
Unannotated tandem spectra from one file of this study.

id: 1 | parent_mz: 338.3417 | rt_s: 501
peak_mz & height \\
57.0702 & 0.09 \\
69.0700 & 0.11 \\
83.0856 & 0.13 \\
97.1013 & 0.10 \\
321.3152 & 0.21 \\
338.3419 & 1.00 \\
END

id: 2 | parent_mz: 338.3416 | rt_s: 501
peak_mz & height \\
57.0701 & 0.09 \\
69.0700 & 0.12 \\
71.0856 & 0.07 \\
81.0699 & 0.07 \\
83.0856 & 0.13 \\
95.0856 & 0.08 \\
97.1013 & 0.12 \\
109.1013 & 0.05 \\
111.1169 & 0.06 \\
114.0914 & 0.05 \\
135.1169 & 0.05 \\
303.3047 & 0.13 \\
321.3151 & 0.23 \\
338.3417 & 1.00 \\
END

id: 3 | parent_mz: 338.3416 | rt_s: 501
peak_mz & height \\
83.0855 & 0.02 \\
88.0757 & 0.03 \\
102.0914 & 0.02 \\
256.2636 & 0.41 \\
338.3417 & 1.00 \\
END

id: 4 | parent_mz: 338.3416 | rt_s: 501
peak_mz & height \\
303.3047 & 0.12 \\
321.3151 & 0.22 \\
338.3416 & 1.00 \\
END

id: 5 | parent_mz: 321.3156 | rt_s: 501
peak_mz & height \\
321.3157 & 1.00 \\
END

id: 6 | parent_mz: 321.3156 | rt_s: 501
peak_mz & height \\
57.0702 & 0.06 \\
67.0544 & 0.05 \\
69.0701 & 0.15 \\
81.0700 & 0.11 \\
83.0856 & 0.15 \\
95.0857 & 0.13 \\
97.1013 & 0.14 \\
109.1014 & 0.08 \\
111.1170 & 0.07 \\
121.1013 & 0.05 \\
123.1170 & 0.05 \\
135.1170 & 0.05 \\
303.3050 & 0.15 \\
321.3154 & 1.00 \\
END

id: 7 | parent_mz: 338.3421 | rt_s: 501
peak_mz & height \\
57.0702 & 0.08 \\
69.0701 & 0.11 \\
71.0857 & 0.06 \\
81.0701 & 0.06 \\
83.0857 & 0.12 \\
95.0857 & 0.07 \\
97.1014 & 0.11 \\
109.1014 & 0.05 \\
111.1170 & 0.05 \\
121.1014 & 0.04 \\
135.1171 & 0.05 \\
303.3050 & 0.11 \\
321.3155 & 0.21 \\
338.3422 & 1.00 \\
END

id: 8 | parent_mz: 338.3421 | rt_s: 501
peak_mz & height \\
57.0702 & 0.07 \\
69.0700 & 0.10 \\
71.0857 & 0.06 \\
81.0700 & 0.06 \\
83.0856 & 0.10 \\
95.0857 & 0.07 \\
97.1013 & 0.10 \\
109.1013 & 0.04 \\
111.1170 & 0.05 \\
121.1014 & 0.04 \\
135.1170 & 0.04 \\
303.3048 & 0.11 \\
321.3153 & 0.20 \\
338.3420 & 1.00 \\
END

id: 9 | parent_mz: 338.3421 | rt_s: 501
peak_mz & height \\
88.0758 & 0.03 \\
256.2640 & 0.39 \\
338.3423 & 1.00 \\
END

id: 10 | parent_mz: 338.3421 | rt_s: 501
peak_mz & height \\
321.3157 & 0.20 \\
338.3423 & 1.00 \\
END

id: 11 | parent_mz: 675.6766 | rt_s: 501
peak_mz & height \\
57.0695 & 0.04 \\
69.0692 & 0.06 \\
71.0849 & 0.03 \\
81.0700 & 0.04 \\
83.0856 & 0.06 \\
95.0857 & 0.04 \\
97.1013 & 0.06 \\
109.1014 & 0.02 \\
111.1170 & 0.03 \\
114.0915 & 0.02 \\
121.1013 & 0.03 \\
135.1171 & 0.03 \\
321.3152 & 0.10 \\
338.3420 & 1.00 \\
END

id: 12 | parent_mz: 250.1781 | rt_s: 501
peak_mz & height \\
228.1962 & 0.41 \\
250.1781 & 1.00 \\
END

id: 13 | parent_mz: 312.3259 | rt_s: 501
peak_mz & height \\
312.3262 & 1.00 \\
312.3624 & 0.10 \\
END

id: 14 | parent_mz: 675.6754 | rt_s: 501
peak_mz & height \\
57.0701 & 0.04 \\
69.0699 & 0.05 \\
71.0856 & 0.03 \\
81.0699 & 0.03 \\
83.0855 & 0.05 \\
95.0855 & 0.03 \\
97.1012 & 0.05 \\
109.1012 & 0.02 \\
111.1168 & 0.02 \\
135.1168 & 0.02 \\
321.3148 & 0.09 \\
338.3415 & 1.00 \\
END

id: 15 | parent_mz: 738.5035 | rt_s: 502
peak_mz & height \\
67.0543 & 0.03 \\
69.0699 & 0.05 \\
81.0699 & 0.05 \\
83.0855 & 0.04 \\
95.0855 & 0.05 \\
97.1011 & 0.03 \\
120.9661 & 0.32 \\
121.1012 & 0.03 \\
135.1169 & 0.02 \\
164.0083 & 0.49 \\
575.5030 & 0.07 \\
597.4846 & 0.21 \\
695.4619 & 0.16 \\
738.5042 & 1.00 \\
END

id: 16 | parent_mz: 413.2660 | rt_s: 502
peak_mz & height \\
301.1408 & 0.06 \\
413.2660 & 1.00 \\
END

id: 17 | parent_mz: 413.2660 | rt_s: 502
peak_mz & height \\
301.1407 & 0.06 \\
413.2660 & 1.00 \\
END

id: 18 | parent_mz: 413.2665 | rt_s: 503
peak_mz & height \\
301.1412 & 0.06 \\
413.2668 & 1.00 \\
END

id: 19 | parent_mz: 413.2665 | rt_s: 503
peak_mz & height \\
413.2668 & 1.00 \\
END

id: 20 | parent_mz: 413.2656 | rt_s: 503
peak_mz & height \\
391.2838 & 0.25 \\
392.2870 & 0.07 \\
393.2970 & 0.32 \\
394.3003 & 0.07 \\
395.3027 & 0.01 \\
413.2656 & 1.00 \\
END

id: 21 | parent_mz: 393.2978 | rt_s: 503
peak_mz & height \\
333.2768 & 0.04 \\
393.2979 & 1.00 \\
END

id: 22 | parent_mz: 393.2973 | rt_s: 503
peak_mz & height \\
393.2971 & 1.00 \\
END

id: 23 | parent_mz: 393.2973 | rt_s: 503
peak_mz & height \\
393.2974 & 1.00 \\
END

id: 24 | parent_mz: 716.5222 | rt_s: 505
peak_mz & height \\
67.0544 & 0.06 \\
69.0700 & 0.08 \\
81.0699 & 0.07 \\
83.0855 & 0.06 \\
95.0856 & 0.07 \\
121.1013 & 0.04 \\
575.5035 & 1.00 \\
716.5280 & 0.27 \\
END

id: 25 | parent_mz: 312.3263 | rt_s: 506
peak_mz & height \\
312.3265 & 1.00 \\
312.3597 & 0.04 \\
END

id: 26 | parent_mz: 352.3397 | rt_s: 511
peak_mz & height \\
59.0315 & 0.17 \\
61.0107 & 0.11 \\
73.0470 & 0.18 \\
75.0262 & 0.28 \\
77.0419 & 0.20 \\
83.0856 & 0.04 \\
91.0575 & 0.29 \\
93.0368 & 0.38 \\
97.1014 & 0.07 \\
105.0732 & 0.12 \\
119.0889 & 0.06 \\
145.1047 & 0.06 \\
329.3238 & 1.00 \\
352.3394 & 0.78 \\
END

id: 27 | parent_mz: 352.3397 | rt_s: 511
peak_mz & height \\
59.0315 & 0.17 \\
61.0107 & 0.11 \\
73.0470 & 0.17 \\
75.0262 & 0.25 \\
77.0419 & 0.20 \\
91.0576 & 0.28 \\
93.0368 & 0.38 \\
97.1014 & 0.06 \\
105.0732 & 0.12 \\
111.1170 & 0.04 \\
119.0889 & 0.05 \\
145.1046 & 0.06 \\
329.3238 & 1.00 \\
352.3398 & 0.79 \\
END

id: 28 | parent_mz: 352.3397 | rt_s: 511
peak_mz & height \\
59.0315 & 0.17 \\
61.0107 & 0.10 \\
73.0469 & 0.17 \\
75.0262 & 0.26 \\
77.0418 & 0.18 \\
91.0575 & 0.27 \\
93.0368 & 0.38 \\
105.0732 & 0.10 \\
329.3238 & 1.00 \\
352.3398 & 0.76 \\
END

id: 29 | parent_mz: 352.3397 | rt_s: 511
peak_mz & height \\
59.0314 & 0.14 \\
61.0107 & 0.10 \\
73.0469 & 0.16 \\
75.0262 & 0.26 \\
77.0418 & 0.18 \\
91.0575 & 0.27 \\
93.0368 & 0.36 \\
105.0732 & 0.12 \\
329.3236 & 1.00 \\
352.3396 & 0.78 \\
END

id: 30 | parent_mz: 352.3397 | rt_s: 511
peak_mz & height \\
59.0315 & 0.17 \\
61.0107 & 0.10 \\
73.0470 & 0.17 \\
75.0262 & 0.25 \\
77.0418 & 0.17 \\
91.0575 & 0.27 \\
93.0368 & 0.37 \\
105.0732 & 0.11 \\
329.3238 & 1.00 \\
352.3399 & 0.81 \\
END

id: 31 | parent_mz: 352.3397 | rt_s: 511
peak_mz & height \\
59.0315 & 0.17 \\
61.0107 & 0.10 \\
73.0469 & 0.16 \\
75.0262 & 0.25 \\
77.0418 & 0.20 \\
91.0575 & 0.29 \\
93.0368 & 0.37 \\
105.0732 & 0.12 \\
329.3238 & 1.00 \\
352.3397 & 0.76 \\
END

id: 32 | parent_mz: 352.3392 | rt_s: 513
peak_mz & height \\
59.0314 & 0.17 \\
61.0106 & 0.12 \\
73.0468 & 0.18 \\
75.0261 & 0.28 \\
77.0417 & 0.23 \\
79.0210 & 0.05 \\
91.0574 & 0.34 \\
93.0367 & 0.43 \\
97.1012 & 0.07 \\
105.0730 & 0.13 \\
119.0887 & 0.07 \\
145.1044 & 0.07 \\
329.3232 & 1.00 \\
352.3391 & 0.75 \\
END

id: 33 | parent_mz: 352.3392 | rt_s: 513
peak_mz & height \\
59.0314 & 0.17 \\
61.0106 & 0.11 \\
73.0468 & 0.17 \\
75.0261 & 0.26 \\
77.0417 & 0.21 \\
79.0210 & 0.05 \\
91.0574 & 0.31 \\
93.0367 & 0.44 \\
97.1012 & 0.06 \\
105.0730 & 0.12 \\
119.0887 & 0.06 \\
145.1044 & 0.07 \\
329.3232 & 1.00 \\
352.3391 & 0.74 \\
END

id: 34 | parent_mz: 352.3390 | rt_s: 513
peak_mz & height \\
59.0313 & 0.17 \\
61.0106 & 0.11 \\
73.0468 & 0.18 \\
75.0260 & 0.28 \\
77.0417 & 0.22 \\
83.0854 & 0.05 \\
91.0573 & 0.32 \\
93.0366 & 0.44 \\
97.1011 & 0.08 \\
105.0730 & 0.13 \\
119.0886 & 0.07 \\
145.1043 & 0.07 \\
329.3230 & 1.00 \\
352.3385 & 0.74 \\
END

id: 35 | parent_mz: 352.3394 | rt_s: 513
peak_mz & height \\
59.0314 & 0.16 \\
61.0106 & 0.10 \\
73.0468 & 0.17 \\
75.0261 & 0.26 \\
77.0417 & 0.19 \\
83.0855 & 0.04 \\
91.0574 & 0.27 \\
93.0367 & 0.37 \\
97.1012 & 0.06 \\
105.0730 & 0.12 \\
119.0887 & 0.06 \\
145.1044 & 0.07 \\
329.3232 & 1.00 \\
352.3389 & 0.79 \\
END

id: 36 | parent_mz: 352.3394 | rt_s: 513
peak_mz & height \\
59.0315 & 0.17 \\
61.0107 & 0.10 \\
73.0469 & 0.17 \\
75.0262 & 0.27 \\
77.0418 & 0.19 \\
79.0211 & 0.04 \\
91.0575 & 0.27 \\
93.0368 & 0.38 \\
97.1014 & 0.07 \\
105.0732 & 0.12 \\
119.0888 & 0.06 \\
145.1045 & 0.07 \\
329.3237 & 1.00 \\
352.3397 & 0.77 \\
END

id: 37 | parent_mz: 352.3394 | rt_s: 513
peak_mz & height \\
59.0314 & 0.18 \\
61.0106 & 0.11 \\
73.0469 & 0.18 \\
75.0261 & 0.28 \\
77.0418 & 0.20 \\
91.0574 & 0.30 \\
93.0367 & 0.37 \\
97.1012 & 0.07 \\
105.0730 & 0.12 \\
145.1044 & 0.07 \\
329.3232 & 1.00 \\
352.3392 & 0.77 \\
END

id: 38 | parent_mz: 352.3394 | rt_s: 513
peak_mz & height \\
59.0315 & 0.15 \\
61.0106 & 0.10 \\
73.0469 & 0.16 \\
75.0262 & 0.25 \\
77.0418 & 0.19 \\
91.0575 & 0.26 \\
93.0368 & 0.37 \\
105.0732 & 0.12 \\
329.3237 & 1.00 \\
352.3397 & 0.75 \\
END

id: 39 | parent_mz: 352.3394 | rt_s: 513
peak_mz & height \\
59.0314 & 0.18 \\
61.0107 & 0.10 \\
73.0469 & 0.17 \\
75.0261 & 0.27 \\
77.0418 & 0.20 \\
91.0574 & 0.29 \\
93.0367 & 0.39 \\
105.0731 & 0.12 \\
329.3234 & 1.00 \\
352.3394 & 0.73 \\
END

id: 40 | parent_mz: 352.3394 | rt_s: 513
peak_mz & height \\
59.0314 & 0.17 \\
61.0106 & 0.09 \\
73.0468 & 0.17 \\
75.0261 & 0.26 \\
77.0417 & 0.18 \\
91.0574 & 0.27 \\
93.0367 & 0.35 \\
105.0730 & 0.12 \\
329.3232 & 1.00 \\
352.3393 & 0.77 \\
END

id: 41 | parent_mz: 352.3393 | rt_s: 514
peak_mz & height \\
59.0314 & 0.18 \\
61.0106 & 0.11 \\
73.0469 & 0.18 \\
75.0261 & 0.28 \\
77.0418 & 0.21 \\
83.0856 & 0.05 \\
91.0574 & 0.30 \\
93.0367 & 0.39 \\
97.1013 & 0.07 \\
105.0731 & 0.12 \\
119.0888 & 0.06 \\
145.1044 & 0.07 \\
329.3234 & 1.00 \\
352.3393 & 0.79 \\
END

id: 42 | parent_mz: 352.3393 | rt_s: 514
peak_mz & height \\
59.0314 & 0.19 \\
61.0106 & 0.11 \\
73.0469 & 0.18 \\
75.0261 & 0.29 \\
77.0418 & 0.20 \\
83.0855 & 0.04 \\
91.0574 & 0.29 \\
93.0367 & 0.39 \\
97.1012 & 0.07 \\
105.0731 & 0.12 \\
119.0888 & 0.06 \\
145.1044 & 0.06 \\
329.3233 & 1.00 \\
352.3391 & 0.77 \\
END

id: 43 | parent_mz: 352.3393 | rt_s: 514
peak_mz & height \\
59.0314 & 0.18 \\
61.0107 & 0.10 \\
73.0469 & 0.17 \\
75.0262 & 0.27 \\
77.0418 & 0.20 \\
91.0575 & 0.30 \\
93.0368 & 0.41 \\
97.1013 & 0.07 \\
105.0732 & 0.12 \\
145.1046 & 0.07 \\
329.3234 & 1.00 \\
352.3396 & 0.76 \\
END

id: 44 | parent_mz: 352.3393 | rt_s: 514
peak_mz & height \\
59.0314 & 0.18 \\
61.0106 & 0.12 \\
73.0468 & 0.18 \\
75.0261 & 0.28 \\
77.0417 & 0.21 \\
91.0574 & 0.31 \\
93.0367 & 0.38 \\
105.0731 & 0.13 \\
329.3233 & 1.00 \\
352.3393 & 0.79 \\
END

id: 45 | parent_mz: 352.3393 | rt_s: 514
peak_mz & height \\
59.0314 & 0.17 \\
61.0106 & 0.10 \\
73.0468 & 0.17 \\
75.0261 & 0.28 \\
77.0417 & 0.19 \\
91.0574 & 0.27 \\
93.0367 & 0.41 \\
105.0731 & 0.12 \\
329.3233 & 1.00 \\
352.3393 & 0.74 \\
END

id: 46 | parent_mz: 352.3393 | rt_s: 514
peak_mz & height \\
59.0314 & 0.17 \\
61.0106 & 0.10 \\
73.0469 & 0.19 \\
75.0262 & 0.27 \\
77.0418 & 0.19 \\
91.0575 & 0.27 \\
93.0367 & 0.36 \\
105.0731 & 0.13 \\
329.3235 & 1.00 \\
352.3394 & 0.77 \\
END

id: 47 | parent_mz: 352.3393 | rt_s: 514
peak_mz & height \\
59.0314 & 0.17 \\
61.0106 & 0.10 \\
73.0468 & 0.18 \\
75.0261 & 0.27 \\
77.0417 & 0.19 \\
91.0574 & 0.29 \\
93.0367 & 0.40 \\
105.0731 & 0.11 \\
329.3232 & 1.00 \\
352.3392 & 0.81 \\
END

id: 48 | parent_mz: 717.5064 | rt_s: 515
peak_mz & height \\
325.2137 & 0.06 \\
355.2243 & 0.23 \\
385.2710 & 0.11 \\
463.2819 & 0.47 \\
717.5025 & 1.00 \\
END

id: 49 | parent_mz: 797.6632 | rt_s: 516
peak_mz & height \\
543.4385 & 0.03 \\
797.6644 & 1.00 \\
END

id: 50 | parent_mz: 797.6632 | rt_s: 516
peak_mz & height \\
543.4384 & 0.03 \\
797.6644 & 1.00 \\
END

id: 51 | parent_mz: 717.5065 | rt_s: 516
peak_mz & height \\
355.2244 & 0.21 \\
385.2713 & 0.10 \\
463.2820 & 0.43 \\
717.5027 & 1.00 \\
END

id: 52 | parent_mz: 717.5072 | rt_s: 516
peak_mz & height \\
717.5071 & 1.00 \\
END

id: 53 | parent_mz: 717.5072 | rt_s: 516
peak_mz & height \\
355.2248 & 0.24 \\
385.2717 & 0.11 \\
463.2824 & 0.46 \\
717.5034 & 1.00 \\
END

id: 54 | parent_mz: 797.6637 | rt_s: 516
peak_mz & height \\
797.6646 & 1.00 \\
END

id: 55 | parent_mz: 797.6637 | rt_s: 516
peak_mz & height \\
797.6641 & 1.00 \\
END

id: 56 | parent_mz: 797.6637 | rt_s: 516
peak_mz & height \\
797.6633 & 1.00 \\
END

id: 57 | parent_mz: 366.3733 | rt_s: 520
peak_mz & height \\
284.2952 & 0.38 \\
366.3734 & 1.00 \\
END

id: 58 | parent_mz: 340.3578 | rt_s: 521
peak_mz & height \\
340.3577 & 1.00 \\
END

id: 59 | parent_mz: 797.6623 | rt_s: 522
peak_mz & height \\
101.0709 & 0.37 \\
110.0200 & 0.89 \\
111.0201 & 0.36 \\
139.9879 & 0.24 \\
144.9822 & 0.63 \\
146.9803 & 0.29 \\
172.9563 & 0.18 \\
182.9852 & 0.56 \\
205.0171 & 0.16 \\
352.3391 & 0.55 \\
366.3727 & 0.22 \\
377.3199 & 0.24 \\
546.4303 & 1.00 \\
547.4336 & 0.41 \\
END

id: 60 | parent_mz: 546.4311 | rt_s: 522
peak_mz & height \\
81.0700 & 0.08 \\
95.0857 & 0.07 \\
109.1014 & 0.06 \\
149.1329 & 0.05 \\
150.0553 & 0.85 \\
190.0866 & 0.07 \\
546.4315 & 1.00 \\
END

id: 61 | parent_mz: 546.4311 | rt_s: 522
peak_mz & height \\
150.0552 & 0.77 \\
546.4310 & 1.00 \\
END

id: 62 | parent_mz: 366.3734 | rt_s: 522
peak_mz & height \\
284.2952 & 0.37 \\
366.3734 & 1.00 \\
END

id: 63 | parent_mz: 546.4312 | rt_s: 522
peak_mz & height \\
81.0701 & 0.08 \\
95.0857 & 0.07 \\
109.1014 & 0.06 \\
121.1013 & 0.03 \\
123.1170 & 0.05 \\
135.1170 & 0.04 \\
149.1328 & 0.05 \\
150.0553 & 0.89 \\
190.0865 & 0.07 \\
528.4211 & 0.03 \\
546.4313 & 1.00 \\
END

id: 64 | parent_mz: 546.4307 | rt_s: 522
peak_mz & height \\
69.0700 & 0.03 \\
81.0700 & 0.08 \\
95.0856 & 0.08 \\
107.0856 & 0.03 \\
109.1013 & 0.06 \\
121.1013 & 0.04 \\
123.1169 & 0.05 \\
135.1169 & 0.04 \\
149.1327 & 0.05 \\
150.0552 & 0.91 \\
163.1483 & 0.03 \\
190.0864 & 0.07 \\
528.4203 & 0.03 \\
546.4309 & 1.00 \\
END

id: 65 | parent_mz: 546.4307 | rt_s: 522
peak_mz & height \\
150.0551 & 0.76 \\
546.4310 & 1.00 \\
END

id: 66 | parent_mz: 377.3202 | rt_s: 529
peak_mz & height \\
57.0701 & 0.08 \\
69.0700 & 0.43 \\
81.0699 & 0.08 \\
83.0856 & 0.13 \\
109.1013 & 0.02 \\
125.1326 & 0.08 \\
157.1013 & 0.06 \\
183.1170 & 0.05 \\
251.1794 & 0.12 \\
252.1870 & 0.05 \\
253.1951 & 0.08 \\
293.2264 & 0.09 \\
307.2419 & 0.03 \\
377.3201 & 1.00 \\
END

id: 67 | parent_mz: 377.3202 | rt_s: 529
peak_mz & height \\
57.0702 & 0.05 \\
69.0700 & 0.29 \\
81.0700 & 0.05 \\
83.0856 & 0.09 \\
125.1326 & 0.06 \\
157.1014 & 0.11 \\
159.1169 & 0.05 \\
251.1795 & 0.08 \\
253.1951 & 0.06 \\
293.2263 & 0.07 \\
377.3201 & 1.00 \\
END

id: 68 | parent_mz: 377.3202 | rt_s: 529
peak_mz & height \\
69.0700 & 0.31 \\
83.0855 & 0.09 \\
157.1013 & 0.08 \\
251.1794 & 0.07 \\
293.2260 & 0.07 \\
377.3201 & 1.00 \\
END

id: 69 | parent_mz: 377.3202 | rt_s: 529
peak_mz & height \\
69.0700 & 0.29 \\
83.0855 & 0.08 \\
157.1014 & 0.10 \\
251.1794 & 0.08 \\
377.3201 & 1.00 \\
END

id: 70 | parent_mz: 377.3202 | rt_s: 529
peak_mz & height \\
69.0700 & 0.37 \\
377.3213 & 1.00 \\
END

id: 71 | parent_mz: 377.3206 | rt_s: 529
peak_mz & height \\
57.0702 & 0.06 \\
69.0701 & 0.36 \\
81.0701 & 0.06 \\
83.0856 & 0.10 \\
125.1328 & 0.07 \\
157.1015 & 0.10 \\
251.1798 & 0.09 \\
252.1875 & 0.04 \\
253.1954 & 0.07 \\
293.2270 & 0.07 \\
377.3206 & 1.00 \\
END

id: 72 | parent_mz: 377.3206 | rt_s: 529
peak_mz & height \\
69.0701 & 0.22 \\
83.0857 & 0.07 \\
125.1326 & 0.05 \\
157.1014 & 0.09 \\
251.1795 & 0.09 \\
252.1848 & 0.07 \\
293.2264 & 0.05 \\
377.3201 & 1.00 \\
END

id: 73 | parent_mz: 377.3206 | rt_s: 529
peak_mz & height \\
69.0701 & 0.35 \\
83.0857 & 0.09 \\
157.1016 & 0.11 \\
251.1798 & 0.08 \\
253.1955 & 0.07 \\
293.2268 & 0.06 \\
377.3206 & 1.00 \\
END

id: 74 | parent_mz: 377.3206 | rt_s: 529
peak_mz & height \\
69.0701 & 0.33 \\
81.0701 & 0.07 \\
83.0857 & 0.09 \\
157.1016 & 0.10 \\
251.1797 & 0.08 \\
293.2269 & 0.07 \\
377.3206 & 1.00 \\
END

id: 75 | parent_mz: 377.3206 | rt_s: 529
peak_mz & height \\
69.0700 & 0.29 \\
377.3205 & 1.00 \\
END

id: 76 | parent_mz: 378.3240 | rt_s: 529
peak_mz & height \\
69.0701 & 0.17 \\
337.1823 & 0.15 \\
355.1931 & 0.16 \\
378.3244 & 1.00 \\
END

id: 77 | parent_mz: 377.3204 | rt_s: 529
peak_mz & height \\
57.0702 & 0.09 \\
69.0700 & 0.44 \\
81.0700 & 0.08 \\
83.0856 & 0.13 \\
109.1013 & 0.03 \\
125.1327 & 0.09 \\
157.1014 & 0.06 \\
183.1171 & 0.05 \\
211.1486 & 0.02 \\
251.1796 & 0.11 \\
252.1873 & 0.05 \\
253.1953 & 0.09 \\
293.2266 & 0.09 \\
377.3204 & 1.00 \\
END

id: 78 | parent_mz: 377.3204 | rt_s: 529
peak_mz & height \\
69.0701 & 0.28 \\
81.0701 & 0.06 \\
83.0856 & 0.09 \\
157.1015 & 0.12 \\
159.1171 & 0.06 \\
251.1798 & 0.07 \\
253.1953 & 0.06 \\
293.2267 & 0.06 \\
377.3204 & 1.00 \\
END

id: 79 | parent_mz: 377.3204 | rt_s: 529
peak_mz & height \\
69.0701 & 0.32 \\
83.0856 & 0.09 \\
125.1327 & 0.07 \\
157.1015 & 0.11 \\
251.1797 & 0.08 \\
253.1950 & 0.06 \\
377.3205 & 1.00 \\
END

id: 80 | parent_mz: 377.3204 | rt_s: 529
peak_mz & height \\
69.0700 & 0.32 \\
83.0855 & 0.10 \\
157.1013 & 0.10 \\
251.1793 & 0.09 \\
377.3201 & 1.00 \\
END

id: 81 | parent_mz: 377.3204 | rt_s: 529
peak_mz & height \\
69.0700 & 0.31 \\
377.3210 & 1.00 \\
END

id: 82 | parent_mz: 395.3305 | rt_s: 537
peak_mz & height \\
57.0701 & 0.10 \\
69.0699 & 0.56 \\
83.0855 & 0.19 \\
125.1325 & 0.18 \\
251.1794 & 0.10 \\
311.2370 & 0.12 \\
377.3198 & 0.17 \\
395.3299 & 1.00 \\
END

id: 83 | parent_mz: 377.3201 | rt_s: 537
peak_mz & height \\
69.0700 & 0.23 \\
83.0856 & 0.06 \\
125.1327 & 0.05 \\
157.1014 & 0.10 \\
159.1170 & 0.06 \\
251.1795 & 0.07 \\
293.2264 & 0.06 \\
377.3203 & 1.00 \\
END

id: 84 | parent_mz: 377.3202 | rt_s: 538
peak_mz & height \\
57.0701 & 0.02 \\
69.0700 & 0.13 \\
81.0699 & 0.02 \\
83.0855 & 0.04 \\
125.1325 & 0.02 \\
149.1325 & 0.02 \\
157.1013 & 0.13 \\
159.1169 & 0.10 \\
171.1169 & 0.02 \\
251.1794 & 0.03 \\
253.1951 & 0.03 \\
293.2264 & 0.02 \\
377.3200 & 1.00 \\
END

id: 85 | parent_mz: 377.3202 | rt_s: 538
peak_mz & height \\
69.0700 & 0.17 \\
83.0855 & 0.05 \\
157.1014 & 0.09 \\
159.1170 & 0.07 \\
377.3202 & 1.00 \\
END

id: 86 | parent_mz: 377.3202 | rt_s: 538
peak_mz & height \\
69.0700 & 0.22 \\
157.1013 & 0.10 \\
377.3202 & 1.00 \\
END

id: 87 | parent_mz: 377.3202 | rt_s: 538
peak_mz & height \\
69.0700 & 0.25 \\
157.1015 & 0.12 \\
377.3204 & 1.00 \\
END

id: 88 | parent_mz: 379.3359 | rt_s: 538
peak_mz & height \\
57.0701 & 0.13 \\
69.0700 & 0.60 \\
81.0699 & 0.07 \\
83.0855 & 0.20 \\
95.0855 & 0.08 \\
125.1326 & 0.20 \\
145.1013 & 0.14 \\
147.1169 & 0.06 \\
159.1169 & 0.12 \\
199.1483 & 0.06 \\
253.1951 & 0.13 \\
295.2419 & 0.09 \\
309.2576 & 0.09 \\
379.3351 & 1.00 \\
END

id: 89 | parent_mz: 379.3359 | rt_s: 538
peak_mz & height \\
57.0701 & 0.13 \\
69.0700 & 0.58 \\
83.0856 & 0.19 \\
125.1326 & 0.21 \\
145.1014 & 0.14 \\
159.1171 & 0.11 \\
253.1955 & 0.13 \\
379.3354 & 1.00 \\
END

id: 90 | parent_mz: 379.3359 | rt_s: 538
peak_mz & height \\
69.0699 & 0.29 \\
125.1326 & 0.11 \\
157.1014 & 0.11 \\
159.1169 & 0.12 \\
379.3354 & 1.00 \\
END

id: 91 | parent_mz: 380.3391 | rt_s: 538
peak_mz & height \\
69.0700 & 0.46 \\
380.3390 & 1.00 \\
END
